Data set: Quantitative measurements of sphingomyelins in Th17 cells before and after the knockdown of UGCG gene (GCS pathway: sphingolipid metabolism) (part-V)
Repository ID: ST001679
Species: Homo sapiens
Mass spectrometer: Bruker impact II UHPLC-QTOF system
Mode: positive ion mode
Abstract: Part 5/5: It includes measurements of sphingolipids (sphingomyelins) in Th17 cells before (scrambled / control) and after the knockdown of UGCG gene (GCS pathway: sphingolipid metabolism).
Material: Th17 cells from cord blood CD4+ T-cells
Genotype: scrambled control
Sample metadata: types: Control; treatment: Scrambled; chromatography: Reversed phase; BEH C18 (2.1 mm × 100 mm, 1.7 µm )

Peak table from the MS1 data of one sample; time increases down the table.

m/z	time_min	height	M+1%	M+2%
556.437	0.04	5.9e3	-	-
429.315	0.04	5.8e3	-	-
402.354	0.04	5.7e3	-	-
512.411	0.04	5.5e3	-	-
400.375	0.04	5.1e3	-	-
553.454	0.04	5.0e3	-	-
501.372	0.04	4.8e3	-	-
600.463	0.04	4.7e3	-	-
644.489	0.04	4.1e3	-	-
747.841	0.04	4.1e3	-	-
693.471	0.04	4.0e3	-	-
680.854	0.04	3.8e3	-	-
437.182	0.04	3.6e3	-	-
815.829	0.04	3.6e3	-	-
476.891	0.04	3.5e3	-	-
430.385	0.05	5.9e3	-	-
916.857	0.05	5.9e3	-	-
649.444	0.05	5.6e3	-	-
1098.844	0.05	5.6e3	-	-
1023.857	0.05	5.1e3	-	-
983.358	0.05	5.0e3	-	-
1017.352	0.05	5.0e3	158	-
665.837	0.05	4.8e3	-	-
834.851	0.05	4.8e3	-	-
462.876	0.05	4.7e3	-	-
733.825	0.05	3.8e3	-	-
779.401	0.06	5.4e3	-	-
622.403	0.06	4.2e3	-	-
801.811	0.06	4.2e3	-	-
679.853	0.06	3.9e3	-	-
448.860	0.06	3.8e3	-	-
288.919	0.06	3.7e3	-	-
302.935	0.06	3.6e3	-	-
976.893	0.06	3.4e3	-	-
312.885	0.06	3.4e3	-	-
670.413	0.07	5.3e3	-	-
745.408	0.07	5.2e3	-	-
711.414	0.07	4.6e3	-	-
461.876	0.07	3.9e3	-	-
666.837	0.07	3.5e3	-	-
568.975	0.08	5.6e3	-	-
500.988	0.08	4.6e3	-	-
688.516	0.08	2.1e3	41	-
468.386	0.09	2.9e3	-	-
557.440	0.09	1.7e3	-	-
273.164	0.09	1.7e3	-	-
314.882	0.09	1.2e3	-	-
443.331	0.09	1.2e3	-	-
307.245	0.09	1.7e3	-	-
279.156	0.09	1.7e3	-	-
584.469	0.09	1.7e3	-	-
628.495	0.09	1.5e3	-	-
496.416	0.09	1.2e3	-	-
424.359	0.09	1.1e3	-	-
448.344	0.09	1.0e3	-	-
684.197	0.09	9.9e2	-	-
554.458	0.09	9.2e2	-	-
463.336	0.09	9.1e2	-	-
330.965	0.09	9.0e2	-	-
360.320	0.09	9.0e2	-	-
570.452	0.09	8.6e2	-	-
452.390	0.09	7.9e2	-	-
425.359	0.10	1.4e3	30	-
280.089	0.10	9.0e2	-	-
391.281	0.11	1.1e3	-	-
259.020	0.12	9.8e2	-	-
427.663	0.13	8.1e2	-	-
273.006	0.18	8.2e2	-	-
308.049	0.26	7.7e2	-	-
252.907	0.32	8.9e2	-	-
289.020	0.37	8.1e2	-	-
305.031	0.39	1.6e3	-	-
287.021	0.39	1.5e3	-	-
307.047	0.42	3.9e3	-	-
283.047	0.42	9.3e2	-	-
242.878	0.43	1.0e3	-	-
309.046	0.45	2.1e3	-	-
229.131	0.45	1.8e3	-	-
221.859	0.45	8.7e2	-	-
244.876	0.48	1.3e3	-	-
297.038	0.51	7.7e2	20	78
338.064	0.55	7.7e2	-	-
254.158	0.59	2.1e3	-	-
227.116	0.63	4.8e3	-	-
246.129	0.63	1.9e3	-	-
235.116	0.64	9.6e2	-	-
268.101	0.65	9.9e2	-	-
758.403	0.66	1.2e3	38	-
652.400	0.66	7.8e2	35	-
513.784	0.66	7.7e2	-	-
258.107	0.67	5.7e3	15	-
277.059	0.67	3.1e3	-	-
287.241	0.67	1.5e3	-	-
530.293	0.67	1.3e3	50	-
231.168	0.68	5.9e3	14	-
261.085	0.68	5.6e3	17	20
384.230	0.68	2.4e3	41	21
217.152	0.68	1.1e3	-	-
369.259	0.68	9.6e2	-	-
261.178	0.69	5.3e3	19	-
280.090	0.69	3.4e3	-	-
299.041	0.69	3.4e3	-	-
346.151	0.69	3.2e3	27	-
548.499	0.69	2.9e3	39	-
265.108	0.69	2.9e3	-	-
296.063	0.69	2.2e3	21	-
283.067	0.69	2.2e3	-	-
553.454	0.69	1.5e3	-	-
315.014	0.69	1.1e3	-	-
332.136	0.69	1.0e3	-	-
274.036	0.69	9.3e2	-	-
330.157	0.69	8.2e2	-	-
330.217	0.69	7.9e2	-	-
283.092	0.69	7.6e2	-	-
316.220	0.69	3.6e3	-	-
300.225	0.69	3.1e3	21	-
522.593	0.69	1.9e3	39	-
245.183	0.69	1.8e3	-	-
209.104	0.69	1.4e3	-	-
364.162	0.69	1.3e3	-	-
550.624	0.69	1.1e3	48	-
247.163	0.69	1.0e3	-	-
350.146	0.69	1.0e3	-	-
295.149	0.69	8.8e2	-	-
309.134	0.69	8.6e2	-	-
215.172	0.69	8.6e2	-	-
253.102	0.69	8.4e2	-	-
328.141	0.69	8.3e2	-	-
284.193	0.69	7.8e2	-	-
243.168	0.70	2.1e3	-	-
344.225	0.70	1.0e3	-	-
314.126	0.70	9.5e2	-	-
305.205	0.70	9.1e2	-	-
337.973	0.71	2.4e3	-	-
339.970	0.71	2.1e3	-	-
202.140	0.71	1.7e3	-	-
216.156	0.71	1.6e3	-	-
330.234	0.71	9.5e2	-	-
305.203	0.71	8.3e2	-	-
561.954	0.72	1.5e3	-	-
559.954	0.72	1.4e3	-	-
577.984	0.72	1.3e3	-	-
317.223	0.72	9.4e2	-	-
251.123	0.72	8.8e2	-	-
232.152	0.72	7.6e2	-	-
239.147	0.73	2.7e3	-	-
575.985	0.73	1.4e3	-	-
476.302	0.73	8.8e2	-	-
375.975	0.73	7.5e2	-	-
239.160	0.74	9.3e2	-	-
520.329	0.74	8.0e2	-	-
211.084	0.74	2.2e3	23	-
287.078	0.74	1.8e3	-	-
198.124	0.77	2.0e3	-	-
215.122	0.78	1.5e3	-	-
285.127	0.79	8.3e2	-	-
217.103	0.79	2.2e3	-	-
283.172	0.79	1.1e3	-	-
213.103	0.79	1.0e3	-	-
223.129	0.79	8.5e2	-	-
309.128	0.79	8.2e2	-	-
327.117	0.79	7.9e2	-	-
288.177	0.79	7.6e2	-	-
253.139	0.80	1.7e3	-	-
271.150	0.80	1.2e3	-	-
269.133	0.80	1.1e3	-	-
318.189	0.80	1.0e3	-	-
330.999	0.80	9.6e2	-	-
227.161	0.80	9.3e2	-	-
566.304	0.80	8.4e2	-	-
391.281	0.80	7.8e2	-	-
271.112	0.80	7.8e2	-	-
308.203	0.80	7.7e2	-	-
368.256	0.81	2.4e3	-	-
273.164	0.81	2.2e3	-	-
311.182	0.81	1.5e3	-	-
225.146	0.81	1.3e3	-	-
281.171	0.81	1.3e3	-	-
239.123	0.81	1.2e3	-	-
269.171	0.81	1.0e3	-	-
265.133	0.81	1.0e3	-	-
211.128	0.81	9.8e2	-	-
267.118	0.81	9.6e2	-	-
325.160	0.81	8.7e2	-	-
214.249	0.81	8.3e2	-	-
255.118	0.81	8.2e2	-	-
376.165	0.81	8.2e2	-	-
325.196	0.81	7.9e2	-	-
251.183	0.82	4.0e3	14	31
329.002	0.82	3.1e3	-	-
255.156	0.82	2.1e3	-	-
333.143	0.82	1.5e3	-	-
295.187	0.82	1.2e3	-	-
317.169	0.82	1.2e3	-	-
469.292	0.82	1.2e3	57	-
388.250	0.82	1.1e3	-	-
236.165	0.82	1.1e3	-	-
557.345	0.82	1.1e3	75	-
285.164	0.82	1.0e3	-	-
327.175	0.82	9.2e2	-	-
237.109	0.82	9.1e2	-	-
209.150	0.82	9.0e2	-	-
265.176	0.82	8.9e2	-	-
327.198	0.82	8.8e2	-	-
277.139	0.82	8.8e2	-	-
342.188	0.82	8.4e2	-	-
311.143	0.82	8.4e2	-	-
274.164	0.82	7.6e2	-	-
287.081	0.82	7.5e2	-	-
279.090	0.83	3.0e3	-	-
327.005	0.83	2.8e3	18	-
347.277	0.83	1.5e3	-	-
326.193	0.83	1.5e3	-	-
267.155	0.83	1.5e3	-	-
293.171	0.83	1.1e3	-	-
535.331	0.83	1.1e3	69	-
252.994	0.83	1.0e3	-	-
432.277	0.83	1.0e3	-	-
241.140	0.83	1.0e3	-	-
579.357	0.83	9.1e2	92	-
257.135	0.83	8.9e2	-	-
516.204	0.83	8.8e2	-	-
237.182	0.83	8.5e2	-	-
309.203	0.83	8.3e2	-	-
265.137	0.83	8.1e2	-	-
425.266	0.83	7.8e2	-	-
288.250	0.83	7.5e2	-	-
346.274	0.84	3.7e3	-	-
328.263	0.84	3.7e3	31	-
309.224	0.84	3.5e3	21	13
316.185	0.84	3.4e3	26	-
239.160	0.84	1.7e3	-	-
250.997	0.84	1.7e3	-	-
365.133	0.84	1.5e3	-	-
513.318	0.84	1.2e3	71	-
237.145	0.84	1.2e3	-	-
308.183	0.84	1.2e3	-	-
215.021	0.84	1.1e3	-	-
241.177	0.84	1.1e3	-	-
221.114	0.84	1.1e3	-	-
283.149	0.84	1.0e3	-	-
700.422	0.84	9.6e2	53	-
297.165	0.84	8.9e2	-	-
304.226	0.84	8.5e2	-	-
213.145	0.84	8.5e2	-	-
249.180	0.84	8.1e2	-	-
378.208	0.84	8.0e2	-	-
471.093	0.84	7.8e2	-	-
219.192	0.84	7.7e2	-	-
289.140	0.84	7.7e2	-	-
234.204	0.85	1.8e3	-	-
277.177	0.85	1.7e3	-	-
491.305	0.85	1.5e3	60	-
744.448	0.85	1.3e3	43	-
228.119	0.85	1.2e3	-	-
310.198	0.85	1.1e3	-	-
309.165	0.85	1.1e3	-	-
788.474	0.85	1.0e3	37	-
255.193	0.85	9.8e2	-	-
331.206	0.85	9.5e2	-	-
202.213	0.85	8.8e2	-	-
350.251	0.85	8.6e2	-	-
477.819	0.85	8.1e2	-	-
227.198	0.85	2.8e3	27	-
487.067	0.85	2.1e3	36	-
283.186	0.85	1.5e3	-	-
331.127	0.85	1.3e3	-	-
223.108	0.85	1.2e3	-	-
315.179	0.85	1.1e3	-	-
279.156	0.85	1.0e3	-	-
272.183	0.85	8.7e2	-	-
232.188	0.85	7.6e2	-	-
364.125	0.86	1.4e3	-	-
293.193	0.86	1.2e3	-	-
347.122	0.86	1.1e3	-	-
446.047	0.86	9.7e2	-	-
307.245	0.86	8.8e2	-	-
429.238	0.86	8.3e2	-	-
244.188	0.86	8.2e2	-	-
461.018	0.87	5.4e3	19	24
226.178	0.87	1.7e3	-	-
495.829	0.87	1.1e3	-	-
367.266	0.87	8.2e2	-	-
447.044	0.88	7.9e2	-	-
445.045	0.89	4.5e3	-	-
473.998	0.89	1.2e3	-	-
489.972	0.89	1.2e3	33	-
272.937	0.89	8.1e2	-	-
270.939	0.90	1.4e3	-	-
429.071	0.90	1.0e3	-	-
370.933	0.90	8.0e2	-	-
352.883	0.91	2.3e3	-	-
286.894	0.93	1.5e3	-	-
268.921	0.94	1.7e3	-	-
252.948	0.94	1.4e3	-	-
354.958	0.94	1.2e3	-	-
210.076	0.94	7.7e2	-	-
313.850	0.95	1.0e3	-	-
283.047	1.01	8.7e2	-	-
242.878	1.07	8.2e2	-	-
244.876	1.08	9.9e2	-	-
213.099	1.28	1.3e3	-	-
297.039	1.53	8.0e2	-	-
254.158	1.58	2.3e3	-	-
226.120	1.61	1.4e3	-	-
223.085	1.66	7.5e2	-	-
330.999	1.70	1.0e3	-	-
327.005	1.71	2.8e3	16	92
250.997	1.71	1.5e3	-	-
332.137	1.72	8.0e2	-	-
280.186	1.72	1.1e3	-	-
252.994	1.72	1.1e3	-	-
258.204	1.73	8.9e2	-	-
227.198	1.74	9.6e2	-	-
226.178	1.76	1.0e3	-	-
296.159	1.76	9.5e2	-	-
348.198	1.77	8.4e2	-	-
249.203	1.77	8.5e2	-	-
312.190	1.97	1.9e3	-	-
296.217	1.98	1.7e3	29	-
242.209	1.98	1.1e3	-	-
211.166	2.00	1.2e3	-	-
415.208	2.01	8.5e2	42	-
255.157	2.05	8.9e2	-	-
307.047	2.07	5.5e3	-	-
297.039	2.09	7.5e2	-	-
316.185	2.10	1.4e3	-	-
355.055	2.10	8.4e2	-	-
307.245	2.11	2.6e3	23	-
329.002	2.13	1.1e3	-	-
332.159	2.14	2.5e3	35	17
276.193	2.14	1.7e3	-	-
344.037	2.14	1.2e3	-	-
410.002	2.14	9.4e2	-	-
400.006	2.15	4.5e3	-	-
399.022	2.15	4.3e3	-	-
401.018	2.15	2.3e3	-	-
427.018	2.15	1.6e3	29	-
402.005	2.16	2.3e3	24	11
303.011	2.16	1.4e3	-	-
381.996	2.16	1.2e3	26	56
327.005	2.16	1.0e3	-	-
701.064	2.16	1.0e3	39	66
342.057	2.16	9.0e2	24	-
214.249	2.17	8.1e2	-	-
230.245	2.19	9.4e2	-	-
365.274	2.21	1.8e3	27	-
330.148	2.21	7.7e2	-	-
309.046	2.22	3.0e3	-	-
272.256	2.23	9.0e2	-	-
314.322	2.24	2.8e3	-	-
331.178	2.24	1.0e3	-	-
292.173	2.24	7.5e2	-	-
531.252	2.25	2.7e3	32	105
306.193	2.25	2.3e3	34	48
543.279	2.25	1.3e3	33	29
341.228	2.25	8.2e2	-	-
531.487	2.25	7.5e2	-	-
513.319	2.25	7.5e2	48	-
289.167	2.26	5.8e3	19	46
535.248	2.26	1.3e3	-	-
249.181	2.26	8.2e2	-	-
310.049	2.26	8.6e2	-	-
346.039	2.26	7.7e2	-	-
541.281	2.27	1.5e3	-	-
290.264	2.27	8.6e2	-	-
535.385	2.28	1.3e3	41	55
308.050	2.28	1.1e3	-	-
251.067	2.31	1.1e3	27	-
227.198	2.31	1.1e3	27	-
363.096	2.31	8.1e2	-	-
243.285	2.33	1.0e3	-	-
325.140	2.34	9.8e2	26	-
352.170	2.36	8.0e2	-	-
352.203	2.37	1.4e3	-	-
298.199	2.37	1.3e3	-	-
343.292	2.39	2.4e3	31	-
228.266	2.39	1.9e3	23	-
291.053	2.39	1.0e3	25	-
381.248	2.40	3.4e3	-	-
309.203	2.40	2.5e3	-	-
203.103	2.41	1.1e3	-	-
341.313	2.42	1.3e3	30	-
299.158	2.42	8.8e2	33	-
354.239	2.42	2.1e3	-	-
244.225	2.42	1.4e3	-	-
315.132	2.43	1.3e3	-	-
278.180	2.43	9.5e2	-	-
391.199	2.44	2.0e3	-	-
221.114	2.45	3.9e3	19	-
295.187	2.45	8.2e2	-	-
277.177	2.46	4.9e3	-	-
294.204	2.46	4.5e3	22	-
380.125	2.47	1.2e3	-	-
433.354	2.48	1.1e3	36	47
450.103	2.48	8.9e2	-	-
409.076	2.49	4.0e3	29	50
464.370	2.50	1.0e3	-	-
302.285	2.52	2.6e3	24	-
347.157	2.52	1.1e3	-	-
